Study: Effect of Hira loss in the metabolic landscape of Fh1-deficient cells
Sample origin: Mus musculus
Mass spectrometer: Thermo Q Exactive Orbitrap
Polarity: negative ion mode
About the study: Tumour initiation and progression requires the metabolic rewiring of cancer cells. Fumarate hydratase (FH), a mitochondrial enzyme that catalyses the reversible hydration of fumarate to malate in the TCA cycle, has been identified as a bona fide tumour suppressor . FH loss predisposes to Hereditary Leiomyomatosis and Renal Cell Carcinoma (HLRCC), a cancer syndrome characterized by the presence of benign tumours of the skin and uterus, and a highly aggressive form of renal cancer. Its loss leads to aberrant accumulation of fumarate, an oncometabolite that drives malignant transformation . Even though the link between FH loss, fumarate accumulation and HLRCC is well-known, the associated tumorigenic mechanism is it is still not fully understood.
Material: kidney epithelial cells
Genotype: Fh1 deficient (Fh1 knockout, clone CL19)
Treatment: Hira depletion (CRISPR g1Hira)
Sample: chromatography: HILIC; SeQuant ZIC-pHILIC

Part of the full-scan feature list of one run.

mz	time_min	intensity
599.750	16.95	3.5e5
888.622	16.95	3.5e5
638.738	16.95	3.5e5
375.846	16.95	3.1e5
518.798	16.95	2.8e5
392.882	16.95	2.7e5
497.805	16.95	2.6e5
705.714	16.95	2.5e5
494.818	16.95	2.5e5
77.721	16.95	2.4e5
364.363	16.95	2.4e5
412.833	16.95	1.8e5
344.863	16.97	7.5e5
293.899	16.97	7.4e5
184.930	16.97	7.0e5
203.930	16.97	6.0e5
440.804	16.97	5.9e5
485.799	16.97	5.9e5
676.694	16.97	5.7e5
286.917	16.97	5.5e5
782.658	16.97	5.3e5
325.868	16.97	5.3e5
379.835	16.97	5.0e5
187.935	16.97	4.9e5
285.876	16.97	4.7e5
431.833	16.97	4.7e5
166.937	16.97	4.4e5
163.937	16.97	4.1e5
490.782	16.97	4.1e5
493.786	16.97	4.0e5
253.907	16.97	3.6e5
768.682	16.97	3.2e5
662.719	16.97	3.2e5
596.746	16.97	3.1e5
309.874	16.97	2.9e5
500.806	16.97	2.9e5
798.632	16.97	2.8e5
280.883	16.97	2.8e5
607.736	16.97	2.7e5
180.952	16.97	2.6e5
534.771	16.97	2.5e5
407.815	16.97	2.4e5
269.881	16.97	2.3e5
360.837	16.97	2.3e5
346.855	16.97	2.3e5
415.838	16.97	2.2e5
716.684	16.97	2.0e5
612.719	16.97	1.9e5
386.848	16.97	1.8e5
428.807	16.97	1.8e5
218.927	16.97	1.6e5
399.864	16.97	1.6e5
243.922	16.97	1.6e5
342.884	16.97	1.5e5
468.793	16.97	1.5e5
97.965	16.97	1.0e5
194.908	16.99	8.7e5
450.789	16.99	7.9e5
570.730	16.99	6.9e5
504.758	16.99	5.5e5
398.793	16.99	5.1e5
282.888	16.99	3.6e5
610.722	16.99	3.3e5
306.868	16.99	2.9e5
288.875	16.99	2.4e5
328.868	16.99	1.9e5
586.703	16.99	1.7e5
224.922	16.99	1.6e5
744.701	16.99	1.3e5
464.765	17.01	8.7e5
344.824	17.01	6.5e5
161.958	17.01	5.9e5
426.809	17.01	5.6e5
358.800	17.01	4.7e5
548.748	17.01	3.9e5
162.948	17.01	3.9e5
238.898	17.01	3.6e5
404.827	17.01	3.5e5
74.968	17.01	3.2e5
466.763	17.01	2.9e5
158.950	17.01	2.1e5
442.783	17.01	2.1e5
572.727	17.01	2.0e5
322.842	17.01	2.0e5
156.914	17.01	1.9e5
480.738	17.01	1.7e5
400.791	17.01	1.5e5
360.799	17.01	1.4e5
100.965	17.01	1.4e5
222.903	17.01	1.3e5
506.756	17.01	1.2e5
320.844	17.03	7.8e5
97.984	17.03	5.2e5
141.974	17.03	3.2e5
119.002	17.03	2.5e5
183.935	17.03	2.5e5
244.932	17.03	1.6e5
74.991	17.03	1.2e5
183.966	17.03	1.2e5
177.932	17.03	1.2e5
298.862	17.03	1.1e5
81.015	17.03	1.1e5
278.852	17.05	4.4e5
216.916	17.05	4.0e5
238.860	17.05	3.1e5
200.904	17.05	2.8e5
420.801	17.05	1.4e5
336.818	17.05	1.1e5
362.829	17.05	1.1e5
292.828	17.05	1.1e5
240.890	17.07	3.1e5
118.952	17.07	3.0e5
206.047	17.07	2.2e5
136.962	17.07	1.2e5
256.864	17.07	1.2e5
296.857	17.07	1.2e5
196.906	17.07	9.8e4
156.943	17.07	9.3e4
312.012	17.07	7.9e4
174.918	17.09	3.3e5
78.959	17.09	2.2e5
250.037	17.09	1.2e5
139.007	17.11	2.3e5
85.029	17.14	2.7e5
169.850	17.14	1.7e5
134.926	17.14	1.3e5
118.918	17.14	7.6e4
134.047	17.18	1.0e5
219.186	17.18	8.3e4
144.976	17.20	9.0e5
94.993	17.20	4.0e5
93.035	17.24	9.7e5
101.981	17.26	1.0e5
169.098	17.28	7.5e5
400.869	17.28	1.4e5
167.852	17.34	1.3e5
149.097	17.34	8.9e4
219.165	17.40	7.7e4
93.035	17.42	1.0e6
179.056	17.42	2.1e5
219.185	17.42	8.2e4
370.873	17.44	9.1e4
146.966	17.46	3.7e5
266.741	17.46	8.1e4
80.917	17.48	2.4e5
139.007	17.50	5.1e5
78.959	17.50	2.9e5
125.900	17.54	8.9e4
264.909	17.58	1.2e5
76.970	17.60	2.9e5
78.959	17.64	2.8e5
444.200	17.68	1.5e5
219.187	17.70	8.1e4
181.072	17.72	1.0e5
93.035	17.74	9.4e5
80.917	17.78	2.7e5
174.955	17.80	1.4e5
154.037	17.80	1.4e5
125.900	17.80	8.3e4
78.959	17.82	2.6e5
96.977	17.85	1.6e5
78.919	17.87	2.5e5
195.906	17.89	1.4e5
95.980	17.93	2.3e5
129.033	17.93	1.3e5
125.900	17.93	8.0e4
260.893	17.95	8.0e4
139.007	17.97	6.7e5
76.970	17.97	3.0e5
94.993	17.99	6.4e5
115.004	17.99	8.1e4
80.917	18.01	2.8e5
87.009	18.01	2.6e5
129.033	18.01	1.4e5
140.920	18.01	1.3e5
268.740	18.03	7.9e4
173.958	18.07	2.2e5
232.925	18.09	1.9e5
194.906	18.11	8.7e5
142.917	18.11	1.4e5
219.186	18.13	8.0e4
125.900	18.15	8.0e4
78.959	18.17	2.6e5
139.007	18.19	7.3e5
121.041	18.19	1.3e5
154.948	18.23	3.8e5
103.999	18.25	1.9e5
73.029	18.29	4.1e5
156.909	18.43	1.2e5
94.993	18.45	7.1e5
100.986	18.49	6.5e5
78.959	18.49	2.4e5
125.900	18.49	7.8e4
98.025	18.52	2.2e5
313.932	18.56	7.9e4
73.029	18.66	3.7e5
100.986	18.68	5.7e5
93.035	18.70	9.6e5
140.072	18.76	4.7e5
195.051	18.78	8.1e4
